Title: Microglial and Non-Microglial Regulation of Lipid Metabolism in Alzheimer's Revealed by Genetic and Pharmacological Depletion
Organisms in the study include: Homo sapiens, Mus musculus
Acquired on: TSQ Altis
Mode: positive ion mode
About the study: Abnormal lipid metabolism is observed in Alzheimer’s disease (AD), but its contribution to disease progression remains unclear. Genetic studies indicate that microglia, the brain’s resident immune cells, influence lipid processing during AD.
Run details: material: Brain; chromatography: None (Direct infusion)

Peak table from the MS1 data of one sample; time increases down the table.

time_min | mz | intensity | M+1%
6.78 | 619.3 | 2.6e5 | -
6.78 | 958.1 | 2.3e5 | -
6.78 | 927.9 | 2.1e5 | -
6.78 | 874.9 | 1.8e5 | -
6.79 | 975.7 | 2.3e5 | -
6.81 | 757.8 | 2.9e5 | -
6.81 | 942.1 | 2.6e5 | -
6.81 | 676.3 | 2.2e5 | -
6.81 | 992.6 | 1.9e5 | -
6.82 | 733.3 | 2.7e5 | -
6.82 | 959.0 | 2.6e5 | -
6.82 | 646.2 | 2.4e5 | -
6.82 | 671.1 | 2.4e5 | -
6.82 | 997.3 | 2.2e5 | -
6.82 | 954.3 | 2.0e5 | -
6.83 | 602.8 | 2.8e5 | -
6.83 | 641.1 | 2.4e5 | -
6.85 | 604.7 | 2.7e5 | -
6.85 | 960.3 | 2.6e5 | -
6.85 | 629.5 | 2.6e5 | -
6.85 | 729.1 | 2.4e5 | -
6.85 | 653.9 | 2.1e5 | -
6.86 | 623.5 | 2.8e5 | -
6.86 | 913.9 | 2.8e5 | 76
6.86 | 965.2 | 2.6e5 | -
6.86 | 952.8 | 2.6e5 | -
6.86 | 658.1 | 2.1e5 | -
6.86 | 993.0 | 2.0e5 | -
6.86 | 861.9 | 1.6e5 | -
6.87 | 866.0 | 2.4e5 | -
6.87 | 642.0 | 2.1e5 | -
6.87 | 970.8 | 1.9e5 | -
6.87 | 625.9 | 1.8e5 | -
6.89 | 985.0 | 1.9e5 | -
6.90 | 706.9 | 2.6e5 | -
6.90 | 716.0 | 1.5e5 | -
6.91 | 995.1 | 1.7e5 | -
6.91 | 718.1 | 1.2e5 | -
6.93 | 678.7 | 1.8e5 | -
